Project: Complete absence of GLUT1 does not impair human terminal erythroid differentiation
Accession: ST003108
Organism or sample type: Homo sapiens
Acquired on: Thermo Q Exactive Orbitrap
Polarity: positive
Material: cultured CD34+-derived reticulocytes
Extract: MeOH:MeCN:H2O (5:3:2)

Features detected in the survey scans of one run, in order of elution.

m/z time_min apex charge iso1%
179.1290 2.87 8.4e3 - -
424.3628 2.87 8.3e3 - -
142.0974 2.87 7.5e3 - -
767.5406 2.88 9.7e4 - -
788.5194 2.88 5.8e4 - -
113.9640 2.88 3.8e4 - -
131.1180 2.88 2.5e4 - -
348.3468 2.88 1.6e4 - -
107.0706 2.88 1.3e4 - -
813.6135 2.88 7.4e3 - -
584.4724 2.89 7.9e4 1 33
589.4277 2.89 3.8e4 - -
421.2223 2.89 2.3e4 - -
90.0556 2.89 8.6e3 - -
215.0888 2.89 7.7e3 - -
110.0204 2.90 2.6e5 - -
110.5221 2.90 2.4e4 - -
167.0927 2.90 9.6e3 - -
546.4854 2.90 8.4e3 - -
377.3134 2.91 1.2e5 1 21
540.4463 2.91 1.2e5 1 35
355.3313 2.91 1.2e5 1 25
545.4021 2.91 5.4e4 1 34
400.3892 2.91 3.2e4 - -
393.3469 2.91 1.7e4 - -
109.0227 2.91 1.7e4 - -
270.2787 2.91 1.6e4 - -
90.5076 2.91 1.1e4 - -
524.5031 2.91 9.7e3 - -
218.1034 2.91 9.3e3 - -
766.5371 2.92 1.9e5 - -
496.4201 2.92 1.7e5 1 27
501.3756 2.92 1.4e5 1 30
154.9901 2.92 4.4e4 - -
96.0687 2.92 3.3e4 - -
789.5229 2.92 2.8e4 - -
524.4515 2.92 2.7e4 - -
465.2487 2.92 1.6e4 - -
367.3354 2.92 1.3e4 - -
468.3891 2.92 1.2e4 - -
385.2918 2.92 1.1e4 - -
512.4155 2.92 8.9e3 - -
150.0661 2.92 8.1e3 - -
153.0894 2.92 8.0e3 - -
457.3493 2.93 2.7e5 1 26
209.1535 2.93 2.5e5 1 12
452.3940 2.93 1.7e5 1 27
250.1775 2.93 1.6e5 - -
173.1324 2.93 1.4e5 - -
198.1851 2.93 1.3e5 - -
221.1748 2.93 1.3e5 - -
208.1694 2.93 1.1e5 - -
191.1428 2.93 1.1e5 - -
163.1480 2.93 9.0e4 - -
193.1586 2.93 8.5e4 - -
211.1691 2.93 8.0e4 - -
266.1723 2.93 7.8e4 - -
181.1585 2.93 6.3e4 - -
480.4252 2.93 5.4e4 - -
227.1639 2.93 5.3e4 - -
424.2817 2.93 4.9e4 - -
175.1480 2.93 4.7e4 - -
362.3024 2.93 4.6e4 - -
220.1670 2.93 3.3e4 - -
114.0917 2.93 2.6e4 - -
429.3181 2.93 2.6e4 - -
118.0654 2.93 2.4e4 - -
149.1325 2.93 2.2e4 - -
109.1016 2.93 2.1e4 - -
95.0861 2.93 2.1e4 - -
473.3444 2.93 2.0e4 - -
128.1071 2.93 2.0e4 - -
170.1538 2.93 1.8e4 - -
619.3093 2.93 1.6e4 - -
135.1168 2.93 1.2e4 - -
561.3964 2.93 7.9e3 - -
786.6509 2.93 6.6e3 - -
408.3677 2.94 1.8e5 1 23
436.3991 2.94 8.4e4 1 25
391.3412 2.94 8.3e4 - -
89.5074 2.95 5.4e4 - -
205.0170 2.95 2.7e4 - -
141.9586 2.95 1.7e4 - -
517.3704 2.95 1.3e4 - -
123.0748 2.95 8.7e3 - -
139.1229 2.95 8.2e3 - -
214.2528 2.95 8.0e3 - -
736.5742 2.95 6.2e3 - -
800.5789 2.95 6.0e3 - -
87.0923 2.96 1.8e5 - -
364.3415 2.96 1.7e5 1 21
347.3150 2.96 1.4e5 1 21
97.0765 2.96 1.2e5 - -
392.3727 2.96 1.1e5 1 25
98.5125 2.96 9.1e4 - -
95.0609 2.96 8.3e4 - -
128.1183 2.96 8.2e4 - -
99.0922 2.96 5.7e4 - -
96.0562 2.96 5.5e4 - -
104.1074 2.96 5.3e4 - -
70.0660 2.96 5.2e4 - -
138.1025 2.96 4.5e4 - -
140.1181 2.96 3.2e4 - -
101.1078 2.96 2.5e4 - -
84.0563 2.96 2.3e4 - -
86.0607 2.96 2.2e4 - -
177.1133 2.96 1.6e4 - -
179.1290 2.96 1.3e4 - -
154.1337 2.96 1.2e4 - -
115.0869 2.96 1.2e4 - -
122.9642 2.96 1.1e4 - -
129.0659 2.96 1.1e4 - -
192.1242 2.96 9.5e3 - -
406.7475 2.96 9.5e3 - -
123.0667 2.96 9.3e3 - -
702.5388 2.96 7.8e3 - -
575.2829 2.97 1.5e4 - -
326.2840 2.97 1.1e4 - -
138.9953 2.97 9.9e3 - -
325.2709 2.97 5.4e4 - -
334.3100 2.97 3.0e4 - -
303.2889 2.97 2.1e4 - -
531.2568 2.97 1.4e4 - -
339.1572 2.97 1.2e4 - -
663.3351 2.97 1.1e4 - -
487.2305 2.97 9.0e3 - -
755.5389 2.97 7.8e3 - -
559.1305 2.97 6.9e3 - -
97.5149 2.98 7.2e3 - -
778.5348 2.98 7.1e3 - -
690.5068 2.98 7.0e3 - -
391.3290 2.99 6.8e4 1 22
110.5221 2.99 2.1e4 - -
414.4048 2.99 1.4e4 - -
270.2788 2.99 9.4e3 - -
811.5040 2.99 5.9e3 - -
724.5264 3.00 1.3e5 1 40
716.5215 3.00 3.9e4 1 43
357.1466 3.00 3.2e4 - -
382.3311 3.00 1.1e4 - -
812.5128 3.00 1.1e4 1 54
728.5569 3.00 9.4e3 - -
802.5689 3.00 6.6e3 - -
746.5087 3.01 3.2e4 1 53
749.5301 3.01 2.0e4 - -
743.5380 3.01 1.4e4 - -
131.9298 3.01 9.0e3 - -
747.6074 3.01 8.9e3 - -
796.5807 3.01 8.2e3 - -
174.9533 3.01 7.1e3 - -
813.6162 3.01 7.1e3 - -
242.2840 3.01 6.5e3 - -
768.4898 3.01 6.3e3 - -
872.5367 3.01 6.3e3 - -
77.9995 3.01 6.2e3 - -
328.3207 3.02 3.7e4 - -
406.3286 3.02 1.2e4 - -
628.4158 3.02 8.2e3 - -
383.3303 3.03 3.4e4 1 32
593.4173 3.03 2.8e4 1 39
571.4353 3.03 8.5e3 - -
848.5356 3.03 8.0e3 - -
202.1086 3.03 8.0e3 - -
75.0561 3.03 7.4e3 - -
284.2945 3.03 7.2e3 - -
107.9672 3.03 7.1e3 - -
112.0954 3.03 6.6e3 - -
409.3307 3.03 5.8e4 1 29
748.5264 3.03 4.4e4 - -
580.3604 3.03 3.3e4 1 33
602.3426 3.03 9.6e3 - -
384.3469 3.03 7.5e3 - -
739.5081 3.03 6.4e3 - -
431.3127 3.04 5.2e4 - -
395.3151 3.04 4.6e4 - -
417.2970 3.04 3.4e4 - -
182.9851 3.04 3.2e4 - -
454.3884 3.04 1.6e4 - -
184.9855 3.04 9.9e3 - -
200.9955 3.04 9.8e3 - -
179.1291 3.04 7.3e3 - -
680.4795 3.05 4.5e4 1 45
172.9563 3.05 2.1e4 - -
90.0556 3.05 8.3e3 - -
765.5250 3.05 5.8e3 - -
708.5107 3.06 1.5e5 1 50
663.4528 3.06 6.6e4 1 47
249.1848 3.06 1.7e4 - -
115.0506 3.06 1.1e4 - -
795.5712 3.06 8.7e3 - -
159.9692 3.06 7.9e3 - -
164.1012 3.06 6.0e3 - -
358.1501 3.06 5.9e3 - -
385.3460 3.07 4.8e4 1 30
171.0994 3.07 7.2e3 - -
176.1434 3.08 6.1e3 - -
403.3567 3.09 1.3e4 - -
148.0968 3.09 6.8e3 - -
561.0905 3.09 6.6e3 - -
172.1525 3.09 6.2e3 - -
519.1387 3.09 1.8e4 1 50
110.5221 3.09 1.7e4 - -
267.1563 3.09 7.0e3 - -
685.4347 3.10 1.2e5 1 45
415.0359 3.10 1.0e4 - -
503.1069 3.10 9.5e3 - -
137.0249 3.10 7.0e3 - -
130.0863 3.10 6.8e3 - -
541.1202 3.11 1.7e5 1 41
633.1494 3.11 1.6e5 1 61
656.2252 3.11 1.5e5 1 57
223.0635 3.11 1.2e5 - -
557.0942 3.11 1.2e5 1 48
371.1008 3.11 1.2e5 1 30
564.1961 3.11 1.1e5 1 48
281.0506 3.11 3.6e4 - -
355.0695 3.11 3.6e4 - -
234.0970 3.11 3.3e4 - -
445.1195 3.11 3.2e4 1 37
322.0773 3.11 1.6e4 - -
224.0626 3.11 1.4e4 - -
248.0587 3.11 1.3e4 - -
463.3775 3.11 1.3e4 - -
485.1118 3.11 1.2e4 - -
299.0614 3.11 1.0e4 - -
227.1251 3.11 9.6e3 - -
131.5336 3.11 7.4e3 - -
142.1106 3.11 7.0e3 - -
132.1020 3.11 6.9e3 - -
117.1389 3.11 5.9e3 - -
503.3702 3.12 3.6e4 1 25
149.0449 3.12 8.4e3 - -
225.1960 3.12 7.4e3 - -
274.2737 3.12 5.7e3 - -
971.5838 3.13 1.5e4 1 59
717.6355 3.14 9.5e3 - -
701.4092 3.14 9.0e3 - -
401.3410 3.14 8.1e3 - -
193.1586 3.14 7.2e3 - -
433.2977 3.14 6.9e3 - -
701.5573 3.14 6.8e3 - -
796.5816 3.14 6.1e3 - -
301.1407 3.14 6.1e3 - -
812.6683 3.14 6.1e3 - -
441.3333 3.15 6.5e4 1 37
270.2787 3.15 6.0e4 - -
817.5898 3.15 3.7e4 - -
792.5875 3.15 3.2e4 1 54
774.5649 3.15 3.1e4 - -
796.5446 3.15 3.0e4 - -
89.5074 3.15 2.7e4 - -
419.3512 3.15 1.5e4 - -
840.5714 3.15 1.4e4 1 55
810.6613 3.15 1.1e4 - -
908.7746 3.15 1.0e4 - -
744.5884 3.15 9.1e3 1 72
381.3290 3.15 7.7e3 - -
813.6169 3.15 7.1e3 - -
520.3552 3.15 6.7e3 - -
135.1168 3.15 5.9e3 - -
804.5501 3.15 2.4e5 1 50
830.5659 3.15 2.9e4 - -
515.3914 3.15 2.5e4 - -
665.5683 3.15 1.3e4 1 54
510.4357 3.15 1.1e4 - -
601.4862 3.15 8.9e3 - -
788.5532 3.15 8.5e3 - -
802.5952 3.15 8.0e3 - -
819.5982 3.15 7.0e3 - -
733.5572 3.15 6.5e3 - -
153.0770 3.16 1.3e4 - -
828.5492 3.16 8.7e3 - -
742.5723 3.16 7.2e3 - -
229.1364 3.16 7.0e3 - -
298.3101 3.17 4.0e4 - -
790.5693 3.17 3.9e4 1 41
471.3652 3.17 3.3e4 - -
466.4099 3.17 1.5e4 - -
693.4540 3.17 1.1e4 - -
802.5349 3.17 1.1e4 - -
457.3283 3.17 9.4e3 - -
881.7557 3.17 9.1e3 - -
772.6182 3.17 5.9e3 - -
381.2971 3.18 3.0e5 1 22
806.5650 3.18 1.0e5 - -
140.0681 3.18 6.9e4 - -
816.5866 3.18 6.8e4 - -
668.5942 3.18 3.5e4 1 51
670.6099 3.18 3.2e4 1 40
427.3390 3.18 3.1e4 - -
833.5859 3.18 3.1e4 - -
809.6655 3.18 2.8e4 - -
641.4779 3.18 2.0e4 1 50
818.5939 3.18 2.0e4 - -
907.7714 3.18 1.8e4 - -
778.5342 3.18 1.7e4 1 49
814.5719 3.18 1.7e4 1 55
775.5710 3.18 1.6e4 - -
831.5699 3.18 1.5e4 - -
820.6203 3.18 1.5e4 1 69
797.5478 3.18 1.4e4 - -
824.5795 3.18 1.2e4 1 51
798.6343 3.18 1.2e4 - -
820.5212 3.18 1.1e4 - -
487.3599 3.18 1.0e4 - -
880.4737 3.18 1.0e4 - -
475.2972 3.18 9.2e3 - -
727.5684 3.18 9.2e3 - -
603.5104 3.18 6.9e3 - -
256.2632 3.19 7.5e4 - -
422.3833 3.19 1.3e4 - -
586.5165 3.19 1.2e4 - -
812.5395 3.19 1.1e4 1 49
615.4956 3.19 1.0e4 - -
800.5795 3.19 9.1e3 - -
771.5120 3.19 8.7e3 - -
836.6142 3.19 8.1e3 - -
882.4882 3.19 6.6e3 - -
367.3356 3.20 1.5e4 - -
385.2921 3.20 5.8e3 - -
383.3130 3.21 1.8e4 - -
385.3460 3.21 1.6e4 - -
378.3575 3.21 7.2e3 - -
164.1434 3.21 7.1e3 - -
139.0865 3.21 5.9e3 - -
955.5889 3.22 1.9e4 1 73
142.1105 3.22 6.6e3 - -
90.0556 3.23 9.0e3 - -
461.3710 3.24 8.4e3 - -
98.0606 3.24 7.1e3 - -
127.0503 3.24 6.6e3 - -
141.0851 3.25 2.7e4 - -
123.0748 3.25 1.4e4 - -
176.0920 3.25 1.4e4 - -
188.0928 3.25 1.3e4 - -
150.0899 3.25 1.1e4 - -
133.0633 3.25 9.0e3 - -
133.0509 3.25 9.0e3 - -
111.0750 3.25 7.9e3 - -
117.1025 3.25 7.7e3 - -
202.1800 3.25 7.6e3 - -
98.0799 3.25 6.6e3 - -
162.0898 3.25 6.1e3 - -
284.2944 3.26 1.0e5 1 19
113.1077 3.26 5.6e4 - -
70.0660 3.26 5.4e4 - -
99.0922 3.26 5.2e4 - -
125.1075 3.26 3.5e4 - -
114.1029 3.26 2.9e4 - -
116.1437 3.26 2.6e4 - -
194.1399 3.26 2.4e4 - -
169.1447 3.26 2.0e4 - -
208.1555 3.26 1.3e4 - -
193.1083 3.26 1.2e4 - -
73.0769 3.26 1.1e4 - -
193.1448 3.26 8.6e3 - -
128.1183 3.27 9.0e4 - -
84.0644 3.27 3.2e4 - -
114.0748 3.27 1.5e4 - -
127.1061 3.27 1.5e4 - -
159.0665 3.27 1.4e4 - -
115.0869 3.27 1.4e4 - -
132.0557 3.27 7.1e3 - -
162.1025 3.27 6.9e3 - -
161.0821 3.28 6.1e4 - -
121.0637 3.28 4.4e4 - -
149.0822 3.28 4.2e4 - -
134.0713 3.28 3.8e4 - -
112.0509 3.28 3.4e4 - -
175.0980 3.28 3.2e4 - -
123.0555 3.28 2.5e4 - -
79.0424 3.28 1.5e4 - -
185.1146 3.28 1.3e4 - -
121.0763 3.28 1.2e4 - -
163.0613 3.28 9.9e3 - -
191.1288 3.28 9.1e3 - -
452.3940 3.28 8.4e3 - -
180.0766 3.28 7.8e3 - -
164.0819 3.28 7.7e3 - -
206.1034 3.28 7.5e3 - -
168.1130 3.28 7.3e3 - -
109.0400 3.28 6.8e3 - -
130.0863 3.28 5.8e3 - -
112.0873 3.28 1.8e5 - -
87.0924 3.28 1.7e5 - -
167.1290 3.28 4.0e4 - -
101.1078 3.28 2.1e4 - -
181.1446 3.28 1.5e4 - -
770.5087 3.28 1.4e4 - -
196.1556 3.28 1.1e4 - -
173.0822 3.28 1.1e4 - -
551.4066 3.28 1.1e4 - -
213.1462 3.28 8.9e3 - -
768.4917 3.28 8.7e3 - -
154.1168 3.28 8.1e3 - -
137.0709 3.28 7.0e3 - -
739.5075 3.28 6.8e3 - -
473.3448 3.28 5.8e3 - -
371.1623 3.29 3.4e4 1 25
482.3236 3.29 3.1e4 1 27
